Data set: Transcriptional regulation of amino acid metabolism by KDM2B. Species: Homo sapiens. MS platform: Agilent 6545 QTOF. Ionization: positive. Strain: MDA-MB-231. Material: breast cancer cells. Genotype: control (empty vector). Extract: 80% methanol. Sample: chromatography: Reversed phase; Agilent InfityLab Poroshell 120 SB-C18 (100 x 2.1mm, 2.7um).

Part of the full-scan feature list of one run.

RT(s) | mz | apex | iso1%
837 | 101.0600 | 2.4e5 | -
838 | 249.1478 | 2.7e5 | -
838 | 285.2053 | 3.0e5 | -
838 | 312.1798 | 2.9e5 | -
838 | 271.1900 | 2.1e5 | -
838 | 217.1216 | 1.8e5 | -
840 | 246.2059 | 2.3e5 | -
840 | 242.1929 | 1.9e5 | -
841 | 153.1384 | 2.2e5 | -
842 | 214.2524 | 1.2e6 | -
842 | 315.1221 | 8.7e5 | 20
842 | 360.1799 | 6.8e5 | 24
842 | 101.0963 | 2.0e5 | -
842 | 350.2798 | 2.3e5 | -
844 | 262.2009 | 1.3e6 | 14
844 | 294.2052 | 7.3e5 | -
844 | 245.1743 | 5.5e5 | -
844 | 221.1168 | 5.4e5 | -
844 | 129.1271 | 5.2e5 | -
844 | 259.1898 | 5.0e5 | -
844 | 277.1794 | 3.5e5 | -
844 | 304.1661 | 3.0e5 | -
844 | 322.2372 | 2.6e5 | -
845 | 273.2054 | 8.9e5 | -
845 | 331.1194 | 2.5e5 | -
845 | 287.2682 | 1.7e5 | -
845 | 290.2679 | 1.5e6 | 18
845 | 287.1401 | 5.1e5 | -
845 | 253.1789 | 4.1e5 | -
845 | 302.1958 | 2.5e5 | -
846 | 333.2167 | 2.2e5 | -
846 | 203.1424 | 1.9e5 | -
847 | 172.1691 | 1.5e6 | 13
847 | 426.1324 | 4.4e5 | 24
847 | 265.1787 | 2.8e5 | 22
848 | 199.1689 | 9.4e5 | -
848 | 209.1531 | 5.4e5 | -
848 | 111.1168 | 4.3e5 | -
848 | 217.1793 | 3.8e5 | -
848 | 466.1755 | 2.0e5 | -
848 | 280.1874 | 1.7e5 | -
849 | 251.1271 | 1.5e6 | 18
849 | 303.2635 | 8.4e5 | -
849 | 177.0541 | 4.3e5 | -
849 | 296.1847 | 3.1e5 | -
849 | 288.1952 | 2.5e5 | 19
849 | 200.2370 | 1.4e6 | 14
849 | 528.6672 | 1.4e6 | 102
849 | 407.1122 | 8.4e5 | 24
849 | 226.1795 | 6.6e5 | -
849 | 139.1226 | 2.3e5 | -
849 | 502.2791 | 1.9e5 | 39
850 | 792.4951 | 8.9e5 | 83
850 | 488.3007 | 4.8e5 | 35
850 | 490.2793 | 3.4e5 | 33
850 | 476.2448 | 3.4e5 | 29
850 | 458.2332 | 3.3e5 | 30
850 | 191.1536 | 3.1e5 | -
850 | 486.2651 | 2.4e5 | 29
850 | 242.1930 | 2.3e5 | -
851 | 285.2892 | 5.1e5 | 22
851 | 271.2737 | 3.5e5 | -
851 | 281.1374 | 2.0e5 | -
852 | 310.2002 | 1.7e5 | -
852 | 267.2675 | 1.7e5 | -
852 | 785.4903 | 9.3e5 | 79
852 | 523.9946 | 3.9e5 | 81
852 | 183.1374 | 1.9e5 | -
853 | 186.2210 | 4.1e5 | -
853 | 219.1736 | 2.6e5 | -
854 | 301.2847 | 5.8e5 | -
854 | 283.2627 | 3.2e5 | -
855 | 288.2891 | 6.7e5 | 17
856 | 270.3151 | 1.1e6 | 21
856 | 267.1949 | 1.8e5 | -
857 | 237.1843 | 2.1e5 | -
858 | 151.1115 | 1.8e5 | -
859 | 346.3095 | 3.4e5 | 27
859 | 322.1646 | 1.8e5 | -
860 | 409.2809 | 7.0e5 | 21
860 | 392.2537 | 6.4e5 | 24
860 | 518.4576 | 2.2e5 | -
862 | 260.1851 | 1.3e6 | 11
862 | 338.2324 | 4.2e5 | 18
862 | 151.1477 | 2.1e5 | -
862 | 426.3201 | 1.8e5 | -
863 | 229.1431 | 3.2e5 | -
864 | 302.1957 | 5.5e5 | 16
864 | 153.1384 | 2.2e5 | -
865 | 225.1956 | 1.0e6 | -
865 | 311.2325 | 2.2e5 | -
866 | 272.2212 | 1.1e6 | 18
866 | 185.1531 | 6.4e5 | -
866 | 506.2018 | 4.0e5 | 32
866 | 254.2107 | 3.0e5 | -
867 | 202.1799 | 3.8e5 | -
867 | 231.1374 | 2.6e5 | -
867 | 348.1428 | 2.5e5 | -
867 | 172.9783 | 2.3e5 | -
867 | 370.2574 | 1.9e5 | -
868 | 306.1617 | 3.6e5 | 16
868 | 331.1165 | 2.2e5 | -
869 | 250.1795 | 2.3e5 | -
870 | 233.1529 | 2.8e5 | -
870 | 451.0098 | 1.9e5 | -
870 | 437.0309 | 4.7e5 | 24
870 | 446.4190 | 1.8e5 | -
871 | 478.2648 | 5.9e5 | 24
871 | 271.2260 | 3.6e5 | -
871 | 255.1946 | 1.8e5 | -
872 | 310.2004 | 1.4e6 | 18
872 | 181.0378 | 7.1e5 | -
872 | 265.1791 | 2.8e5 | 20
872 | 183.1738 | 2.4e5 | -
872 | 282.2056 | 2.8e5 | -
872 | 443.1120 | 2.6e5 | 32
872 | 245.1743 | 2.4e5 | -
872 | 111.0806 | 2.0e5 | -
873 | 286.2369 | 2.7e5 | -
873 | 259.1898 | 2.7e5 | -
873 | 167.1064 | 2.0e5 | -
874 | 277.1094 | 2.3e5 | -
874 | 318.2266 | 2.8e5 | -
875 | 319.2949 | 1.1e6 | 22
875 | 353.2221 | 5.5e5 | 24
875 | 172.9784 | 2.8e5 | -
875 | 221.1532 | 2.5e5 | -
875 | 227.2110 | 2.2e5 | -
876 | 239.2110 | 4.0e5 | 21
876 | 309.2049 | 4.4e5 | -
876 | 304.2476 | 3.5e5 | -
876 | 256.2264 | 2.4e5 | -
877 | 233.1893 | 1.3e6 | 17
877 | 336.1044 | 5.4e5 | 21
877 | 326.2321 | 1.7e5 | -
877 | 319.0780 | 1.7e5 | -
878 | 447.9144 | 6.1e5 | -
878 | 430.8879 | 6.0e5 | 10
878 | 449.9102 | 4.8e5 | 14
878 | 355.1487 | 3.9e5 | -
878 | 445.9161 | 3.6e5 | -
878 | 428.8906 | 3.4e5 | -
878 | 434.8811 | 2.3e5 | -
878 | 399.1218 | 2.2e5 | 37
879 | 372.1756 | 1.8e5 | -
880 | 243.1947 | 1.0e6 | -
880 | 257.2104 | 8.7e5 | -
880 | 311.2324 | 7.1e5 | 18
880 | 236.2216 | 4.3e5 | -
880 | 219.1951 | 3.9e5 | -
880 | 153.1272 | 2.8e5 | -
881 | 255.1948 | 2.0e5 | -
881 | 239.1637 | 6.5e5 | -
883 | 260.2215 | 6.1e5 | -
883 | 221.1168 | 3.0e5 | -
883 | 299.2209 | 2.8e5 | -
883 | 375.3003 | 2.4e5 | -
883 | 294.2061 | 1.1e6 | 18
883 | 111.1170 | 3.3e5 | -
883 | 302.2318 | 2.4e5 | -
883 | 197.1898 | 2.3e5 | -
883 | 320.2427 | 2.0e5 | -
884 | 262.2008 | 1.3e6 | 14
884 | 310.2003 | 4.2e5 | -
884 | 285.2055 | 3.6e5 | -
884 | 289.0851 | 2.8e5 | -
884 | 348.2368 | 1.7e5 | -
885 | 376.2693 | 4.5e5 | 25
885 | 173.0283 | 2.7e5 | -
885 | 359.2418 | 1.8e5 | -
886 | 211.1689 | 7.8e5 | 15
886 | 267.1949 | 4.2e5 | -
887 | 352.2227 | 8.5e5 | -
887 | 335.1954 | 7.4e5 | 25
887 | 247.1690 | 2.2e5 | -
887 | 207.1377 | 1.7e5 | -
888 | 483.1430 | 8.6e5 | 31
888 | 272.2575 | 4.1e5 | -
888 | 287.2209 | 3.7e5 | -
888 | 276.2165 | 3.7e5 | -
888 | 181.1584 | 2.3e5 | -
888 | 108.0809 | 2.0e5 | -
888 | 153.1384 | 2.5e5 | -
888 | 314.2684 | 1.8e5 | -
889 | 297.2414 | 4.1e5 | 20
889 | 163.1327 | 3.8e5 | -
891 | 354.2840 | 8.2e5 | 19
891 | 291.1952 | 2.3e5 | -
891 | 240.2143 | 1.7e5 | -
892 | 302.1384 | 2.6e5 | -
892 | 349.1060 | 8.3e5 | 18
892 | 272.2213 | 2.0e5 | -
892 | 129.0909 | 1.9e5 | -
893 | 236.0736 | 1.3e6 | -
893 | 286.2008 | 2.1e5 | -
894 | 133.0792 | 1.5e6 | -
894 | 172.9784 | 2.3e5 | -
894 | 251.1998 | 2.0e5 | -
895 | 277.1793 | 1.4e6 | 16
895 | 161.0958 | 1.2e6 | 14
895 | 203.1060 | 8.9e5 | -
895 | 294.2054 | 8.4e5 | -
895 | 221.1168 | 6.5e5 | -
895 | 238.1434 | 2.1e5 | -
896 | 293.1739 | 3.6e5 | -
896 | 279.1583 | 2.3e5 | -
896 | 151.1115 | 2.2e5 | -
896 | 322.2371 | 1.9e5 | -
897 | 166.9846 | 7.5e5 | -
897 | 283.2738 | 6.7e5 | -
897 | 330.2626 | 6.7e5 | -
897 | 313.2366 | 5.3e5 | -
897 | 104.1072 | 4.2e5 | -
897 | 400.1672 | 2.8e5 | -
897 | 372.1347 | 9.7e5 | 26
897 | 332.2783 | 2.1e5 | -
897 | 374.1592 | 2.1e5 | -
898 | 446.4188 | 4.3e5 | -
898 | 167.1540 | 3.0e5 | -
898 | 107.0525 | 2.7e5 | -
898 | 111.0805 | 2.6e5 | -
899 | 213.1842 | 3.1e5 | -
899 | 186.1849 | 1.2e6 | -
899 | 270.2417 | 4.2e5 | -
900 | 470.2743 | 1.1e6 | 28
900 | 404.2641 | 5.5e5 | 27
900 | 305.1735 | 5.1e5 | 26
900 | 322.2002 | 3.1e5 | -
900 | 280.1877 | 1.7e5 | -
901 | 159.1125 | 9.8e5 | -
901 | 260.2210 | 4.9e5 | -
901 | 118.0861 | 2.4e5 | -
901 | 248.1847 | 2.2e5 | -
901 | 329.1523 | 3.1e5 | -
901 | 334.1148 | 2.6e5 | -
902 | 324.2519 | 1.2e6 | -
902 | 234.1614 | 7.1e5 | -
902 | 301.1769 | 6.7e5 | -
902 | 117.1022 | 4.2e5 | -
902 | 336.1037 | 3.8e5 | 24
902 | 369.0913 | 2.9e5 | -
902 | 363.1460 | 2.8e5 | -
902 | 511.0707 | 2.2e5 | -
902 | 111.1168 | 2.2e5 | -
902 | 351.1242 | 2.1e5 | -
902 | 200.2004 | 1.9e5 | -
902 | 401.1010 | 1.9e5 | -
902 | 374.1406 | 1.7e5 | -
903 | 281.2469 | 3.2e5 | -
904 | 362.2528 | 3.6e5 | -
904 | 224.0622 | 2.4e5 | -
904 | 146.9736 | 2.2e5 | -
904 | 447.3467 | 1.9e5 | -
904 | 315.0919 | 4.3e5 | -
904 | 360.1799 | 2.2e5 | -
904 | 217.1065 | 1.9e5 | -
905 | 345.2259 | 2.8e5 | -
906 | 298.2002 | 2.9e5 | -
906 | 267.2674 | 2.4e5 | -
906 | 221.1527 | 1.9e5 | -
907 | 446.4295 | 5.3e5 | -
907 | 333.1178 | 3.8e5 | -
907 | 853.2252 | 3.6e5 | 65
907 | 172.9785 | 2.3e5 | -
907 | 285.2415 | 1.9e5 | -
908 | 527.0421 | 3.7e5 | 36
908 | 447.4208 | 2.6e5 | -
908 | 352.2688 | 2.3e5 | -
908 | 339.3354 | 1.9e5 | -
908 | 119.0855 | 5.3e5 | -
908 | 325.2478 | 2.1e5 | -
909 | 302.3041 | 1.4e6 | 18
909 | 274.2010 | 8.4e5 | 17
909 | 135.0803 | 4.3e5 | -
909 | 286.2366 | 1.9e5 | -
910 | 236.0736 | 1.4e6 | 16
910 | 395.4041 | 1.9e5 | -
910 | 265.2155 | 1.7e5 | -
910 | 223.0630 | 1.4e6 | -
910 | 262.2008 | 7.6e5 | -
910 | 174.1274 | 6.6e5 | -
910 | 225.1840 | 6.4e5 | -
910 | 300.2890 | 3.6e5 | 26
910 | 299.0784 | 2.1e5 | -
911 | 295.2260 | 4.5e5 | -
911 | 298.0811 | 3.3e5 | -
911 | 269.2102 | 2.8e5 | -
911 | 299.2578 | 1.9e5 | -
912 | 197.1895 | 2.7e5 | -
912 | 237.1844 | 1.7e5 | -
913 | 379.1308 | 1.3e6 | 18
913 | 163.1115 | 8.0e5 | 14
913 | 352.2952 | 7.3e5 | -
913 | 705.5956 | 4.5e5 | 52
913 | 167.1540 | 3.2e5 | -
913 | 366.2746 | 2.5e5 | -
913 | 177.0067 | 1.8e5 | -
913 | 470.4379 | 1.7e5 | -
913 | 363.1578 | 1.7e5 | -
913 | 301.1881 | 6.6e5 | -
913 | 267.1950 | 3.2e5 | -
913 | 285.2050 | 2.6e5 | -
913 | 317.2676 | 2.0e5 | -
913 | 673.6048 | 1.9e5 | -
914 | 221.1168 | 1.2e6 | 13
914 | 147.0438 | 4.5e5 | -
915 | 191.0848 | 1.3e6 | -
915 | 409.1302 | 3.8e5 | -
915 | 346.1343 | 2.4e5 | -
915 | 395.1511 | 1.8e5 | -
915 | 375.2186 | 4.4e5 | -
915 | 294.2422 | 3.1e5 | -
915 | 203.1062 | 2.5e5 | -
915 | 272.1639 | 2.0e5 | -
916 | 273.2056 | 6.8e5 | -
916 | 276.2163 | 5.5e5 | -
916 | 193.1583 | 5.4e5 | -
916 | 339.3361 | 2.5e5 | 38
916 | 302.3043 | 1.7e5 | -
917 | 318.2993 | 9.7e5 | 23
917 | 104.0755 | 3.1e5 | -
917 | 215.1821 | 1.1e6 | -
917 | 282.2057 | 3.8e5 | -
917 | 113.0598 | 2.1e5 | -
920 | 302.2679 | 2.2e5 | -
920 | 100.9318 | 2.2e5 | -
921 | 360.1799 | 1.4e6 | 27
921 | 274.2366 | 8.5e5 | 11
921 | 458.1801 | 8.0e5 | 27
921 | 104.1071 | 5.7e5 | -
921 | 550.4864 | 3.8e5 | -
921 | 185.1645 | 2.2e5 | -
921 | 388.2111 | 1.9e5 | -
921 | 343.1529 | 1.2e6 | 19
921 | 259.1898 | 9.1e5 | -
921 | 221.1893 | 3.5e5 | -
921 | 284.2218 | 2.1e5 | -
921 | 353.2220 | 1.8e5 | 38
921 | 418.2448 | 1.8e5 | -
922 | 281.2469 | 3.2e5 | -
922 | 395.4035 | 3.1e5 | -
922 | 101.0600 | 2.9e5 | -
922 | 373.3662 | 1.7e5 | -
924 | 288.2161 | 5.1e5 | -
924 | 550.4913 | 4.5e5 | -
924 | 374.3417 | 2.8e5 | -
924 | 352.2688 | 2.7e5 | -
924 | 227.1997 | 4.1e5 | -
924 | 327.2521 | 2.1e5 | -
925 | 324.3074 | 2.7e5 | -
925 | 452.3213 | 2.6e5 | -
925 | 197.1531 | 2.1e5 | -
926 | 297.2891 | 8.9e5 | 19
926 | 301.2365 | 2.7e5 | -
926 | 203.1424 | 3.1e5 | -
926 | 129.9795 | 3.0e5 | -
926 | 443.1124 | 2.3e5 | -
926 | 353.3235 | 2.2e5 | -
927 | 307.2010 | 1.1e6 | 24
927 | 221.1527 | 6.8e5 | 21
927 | 205.1617 | 1.9e5 | -
927 | 86.0969 | 1.7e5 | -
928 | 446.4188 | 7.7e5 | -
928 | 200.2003 | 2.4e5 | -
928 | 288.2522 | 8.0e5 | 16
928 | 130.9626 | 6.0e5 | -
928 | 299.2320 | 4.1e5 | -
928 | 207.1738 | 2.9e5 | -
928 | 251.1999 | 2.1e5 | -
928 | 471.1071 | 2.0e5 | -
930 | 130.0497 | 3.0e5 | -
930 | 269.2102 | 4.0e5 | -
931 | 179.0632 | 1.1e6 | -
931 | 447.4204 | 5.4e5 | -
931 | 314.2680 | 2.0e5 | -
931 | 217.1066 | 1.8e5 | -
932 | 446.4298 | 1.0e6 | -
932 | 286.2366 | 7.4e5 | -
932 | 214.0890 | 5.2e5 | -
932 | 243.1946 | 4.4e5 | -
933 | 324.2159 | 1.2e6 | 19
933 | 104.9634 | 1.7e5 | -
933 | 323.2325 | 1.5e6 | -
933 | 287.2397 | 2.7e5 | -
934 | 205.0855 | 1.3e6 | -
934 | 219.0467 | 8.4e5 | -
934 | 172.1520 | 5.9e5 | -
934 | 112.1121 | 2.4e5 | -
934 | 166.1223 | 2.0e5 | -
934 | 296.8982 | 2.0e5 | -
934 | 272.2938 | 2.0e5 | -
934 | 524.4352 | 1.9e5 | -
935 | 330.1688 | 1.5e6 | 24
935 | 290.2316 | 1.1e6 | -
935 | 288.2525 | 9.9e5 | -
935 | 427.1165 | 2.8e5 | -
935 | 298.2928 | 2.5e5 | -
935 | 373.3665 | 1.8e5 | -
935 | 244.2267 | 1.1e6 | 18
935 | 294.9414 | 3.4e5 | -
